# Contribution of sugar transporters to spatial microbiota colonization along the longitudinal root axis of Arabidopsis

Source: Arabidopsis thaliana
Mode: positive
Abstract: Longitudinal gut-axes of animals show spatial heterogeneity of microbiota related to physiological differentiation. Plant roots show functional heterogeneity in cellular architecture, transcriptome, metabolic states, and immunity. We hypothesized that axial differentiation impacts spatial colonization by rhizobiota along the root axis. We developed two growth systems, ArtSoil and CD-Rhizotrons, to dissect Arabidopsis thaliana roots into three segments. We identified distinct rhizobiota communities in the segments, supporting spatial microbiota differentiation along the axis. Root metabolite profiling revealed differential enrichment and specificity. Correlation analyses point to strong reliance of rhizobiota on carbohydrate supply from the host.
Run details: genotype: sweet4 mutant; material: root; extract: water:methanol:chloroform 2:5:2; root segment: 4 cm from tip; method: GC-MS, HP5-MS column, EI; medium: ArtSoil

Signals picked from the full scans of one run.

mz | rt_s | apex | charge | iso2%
466.2 | 965 | 3.4e3 | - | -
324.1 | 965 | 6.4e3 | - | -
208.0 | 965 | 5.4e3 | - | -
278.1 | 965 | 3.3e3 | - | -
376.1 | 965 | 2.5e3 | - | -
262.1 | 965 | 1.4e4 | - | -
277.1 | 965 | 9.0e3 | - | -
303.1 | 965 | 2.2e3 | - | -
273.1 | 965 | 8.0e3 | 1 | 21
264.0 | 965 | 2.8e3 | - | -
318.1 | 965 | 2.3e3 | - | -
251.0 | 965 | 2.2e3 | 1 | -
151.0 | 965 | 1.8e3 | - | -
351.1 | 966 | 7.9e3 | 1 | 22
119.0 | 966 | 7.4e3 | 1 | 15
248.0 | 966 | 6.4e3 | - | -
334.1 | 966 | 4.9e3 | - | -
250.1 | 966 | 3.9e3 | - | -
150.0 | 966 | 2.8e3 | - | -
335.1 | 966 | 2.6e3 | - | -
325.0 | 966 | 1.9e3 | - | -
233.0 | 966 | 6.2e3 | - | -
91.0 | 966 | 5.6e3 | - | -
263.1 | 966 | 5.5e3 | - | -
347.1 | 966 | 3.5e3 | 1 | -
135.0 | 966 | 3.0e3 | - | -
320.1 | 966 | 1.4e4 | - | -
321.1 | 966 | 1.0e4 | - | -
306.1 | 966 | 1.0e4 | - | -
291.1 | 966 | 7.2e3 | - | -
247.0 | 966 | 4.3e3 | - | -
134.0 | 966 | 4.0e3 | - | -
287.1 | 966 | 3.7e3 | 1 | -
209.0 | 966 | 3.2e3 | - | -
201.0 | 966 | 2.6e3 | - | -
87.0 | 966 | 2.4e3 | - | -
279.1 | 966 | 1.9e3 | - | -
331.1 | 966 | 1.7e4 | - | -
305.1 | 966 | 1.5e4 | - | -
157.0 | 966 | 1.3e4 | - | -
229.1 | 966 | 1.2e4 | - | -
221.1 | 966 | 1.1e4 | - | -
143.0 | 966 | 1.0e4 | - | -
230.1 | 966 | 5.8e3 | - | -
345.1 | 966 | 5.6e3 | - | -
190.0 | 966 | 5.5e3 | - | -
145.0 | 966 | 5.2e3 | - | -
105.0 | 966 | 3.9e3 | - | -
89.0 | 966 | 3.9e3 | - | -
215.1 | 966 | 3.9e3 | - | -
175.0 | 966 | 3.4e3 | - | -
161.0 | 966 | 3.3e3 | - | -
255.0 | 966 | 3.3e3 | - | -
113.0 | 966 | 3.0e3 | - | -
453.2 | 966 | 2.9e3 | 1 | 22
246.0 | 966 | 2.8e3 | - | -
293.1 | 966 | 2.8e3 | - | -
346.1 | 966 | 2.6e3 | - | -
234.0 | 966 | 2.4e3 | - | -
265.0 | 966 | 2.2e3 | - | -
164.0 | 966 | 1.9e3 | - | -
165.0 | 966 | 1.8e3 | - | -
231.1 | 966 | 1.2e4 | - | -
249.1 | 966 | 1.2e4 | - | -
220.1 | 966 | 1.1e4 | - | -
203.1 | 966 | 8.7e3 | - | -
163.0 | 966 | 8.5e3 | - | -
155.0 | 966 | 4.3e3 | - | -
333.1 | 966 | 4.2e3 | - | -
451.2 | 966 | 3.9e3 | - | -
232.1 | 966 | 3.6e3 | - | -
241.1 | 966 | 3.4e3 | - | -
222.0 | 966 | 3.2e3 | - | -
317.1 | 966 | 2.8e3 | - | -
97.0 | 966 | 2.6e3 | - | -
377.1 | 966 | 2.1e3 | - | -
183.0 | 966 | 2.0e3 | - | -
452.2 | 966 | 2.0e3 | - | -
242.0 | 966 | 2.0e3 | - | -
109.0 | 966 | 1.9e3 | - | -
199.0 | 966 | 1.7e3 | - | -
245.1 | 967 | 9.4e3 | - | -
332.1 | 967 | 7.1e3 | - | -
177.0 | 967 | 3.2e3 | - | -
83.0 | 967 | 2.3e3 | - | -
227.0 | 967 | 1.7e3 | - | -
81.0 | 967 | 2.4e3 | - | -
85.0 | 968 | 3.7e3 | - | -
285.2 | 968 | 1.8e3 | - | -
327.2 | 970 | 2.3e3 | - | -
70.0 | 971 | 4.9e3 | - | -
245.0 | 974 | 2.4e3 | - | -
441.2 | 974 | 1.1e4 | 1 | 23
456.2 | 974 | 9.8e3 | 1 | 21
321.1 | 974 | 8.0e3 | 1 | -
293.1 | 974 | 7.5e3 | 1 | -
143.0 | 974 | 5.1e3 | - | -
206.1 | 974 | 4.5e3 | - | -
382.2 | 974 | 3.7e3 | - | -
231.0 | 974 | 2.8e3 | - | -
383.1 | 974 | 2.1e3 | - | -
331.1 | 974 | 1.8e3 | - | -
103.0 | 975 | 1.6e4 | 1 | -
433.2 | 975 | 1.6e4 | - | -
291.1 | 975 | 1.2e4 | - | -
189.0 | 975 | 4.8e3 | - | -
292.1 | 975 | 4.4e3 | - | -
134.0 | 975 | 4.1e3 | - | -
243.1 | 975 | 4.0e3 | - | -
190.1 | 975 | 3.7e3 | - | -
419.2 | 975 | 3.5e3 | 1 | 26
230.1 | 975 | 3.4e3 | - | -
177.0 | 975 | 3.2e3 | - | -
157.0 | 975 | 2.8e3 | - | -
215.0 | 975 | 2.4e3 | - | -
317.1 | 975 | 2.2e3 | - | -
345.1 | 975 | 1.9e3 | - | -
205.1 | 975 | 1.2e4 | - | -
393.2 | 975 | 9.9e3 | 1 | 23
507.3 | 975 | 7.8e3 | 1 | 27
434.2 | 975 | 7.8e3 | 1 | 16
343.1 | 975 | 6.0e3 | 1 | -
161.0 | 975 | 3.1e3 | - | -
203.0 | 975 | 2.8e3 | - | -
135.0 | 975 | 2.4e3 | - | -
339.0 | 975 | 2.5e3 | - | -
279.0 | 975 | 2.5e3 | - | -
248.9 | 975 | 1.9e3 | - | -
417.1 | 976 | 4.1e3 | 1 | -
577.2 | 976 | 2.8e3 | 1 | -
475.0 | 976 | 2.0e3 | - | -
326.0 | 976 | 2.0e3 | - | -
341.0 | 976 | 1.6e4 | 1 | -
415.1 | 976 | 1.3e4 | 1 | -
503.1 | 976 | 9.9e3 | 1 | -
295.1 | 976 | 9.8e3 | 1 | 20
401.0 | 976 | 8.1e3 | 1 | -
327.0 | 976 | 6.0e3 | 1 | 27
431.1 | 976 | 5.5e3 | - | -
325.0 | 976 | 5.0e3 | - | -
461.0 | 976 | 4.5e3 | 1 | -
399.0 | 976 | 3.6e3 | 1 | -
268.0 | 976 | 2.5e3 | - | -
489.1 | 976 | 2.5e3 | 1 | 27
145.0 | 976 | 2.4e3 | - | -
505.1 | 976 | 3.7e3 | 1 | -
403.0 | 976 | 2.7e3 | - | -
535.0 | 976 | 2.6e3 | - | -
384.9 | 976 | 2.0e3 | 1 | -
358.1 | 976 | 1.4e4 | 1 | 9
96.0 | 976 | 1.8e3 | - | -
117.0 | 981 | 8.5e3 | 1 | -
132.0 | 981 | 4.4e3 | - | -
327.3 | 982 | 7.9e3 | 1 | 14
129.0 | 982 | 4.3e3 | - | -
145.0 | 982 | 3.0e3 | - | -
66.9 | 982 | 1.8e3 | - | -
361.1 | 985 | 3.2e3 | - | -
89.0 | 986 | 2.4e3 | - | -
229.1 | 986 | 3.5e3 | - | -
262.1 | 986 | 2.7e3 | - | -
189.0 | 986 | 1.9e3 | - | -
205.1 | 986 | 1.7e4 | 1 | -
103.0 | 986 | 7.7e3 | 1 | -
327.3 | 986 | 1.3e4 | 1 | 12
217.1 | 986 | 1.2e4 | 1 | 14
157.0 | 986 | 4.1e3 | - | -
129.0 | 986 | 3.7e3 | - | -
83.1 | 986 | 2.4e3 | - | -
97.0 | 987 | 2.5e3 | - | -
305.1 | 989 | 2.2e3 | - | -
290.1 | 989 | 5.8e3 | 1 | -
292.1 | 989 | 1.9e3 | - | -
317.1 | 990 | 2.3e3 | - | -
202.0 | 990 | 2.2e3 | - | -
316.1 | 990 | 6.2e3 | - | -
301.1 | 990 | 2.7e3 | 1 | -
204.1 | 993 | 1.5e4 | - | -
205.1 | 993 | 5.0e3 | - | -
293.1 | 993 | 4.1e3 | 1 | 16
126.0 | 995 | 6.1e3 | - | -
139.1 | 995 | 3.3e3 | - | -
111.1 | 995 | 2.1e3 | - | -
157.1 | 996 | 7.9e3 | 1 | -
155.0 | 996 | 3.3e3 | - | -
83.0 | 996 | 2.2e3 | - | -
229.1 | 996 | 1.9e3 | - | -
319.1 | 998 | 6.6e3 | 1 | -
257.2 | 999 | 2.7e3 | - | -
295.0 | 1001 | 1.8e3 | - | -
221.0 | 1001 | 3.7e3 | 1 | 27
319.1 | 1001 | 3.0e3 | - | -
97.1 | 1002 | 4.4e3 | - | -
83.0 | 1002 | 3.1e3 | - | -
157.1 | 1002 | 1.0e4 | - | -
155.1 | 1002 | 4.4e3 | - | -
229.1 | 1002 | 3.7e3 | 1 | -
111.1 | 1002 | 3.3e3 | - | -
113.0 | 1002 | 2.2e3 | - | -
125.1 | 1002 | 1.9e3 | - | -
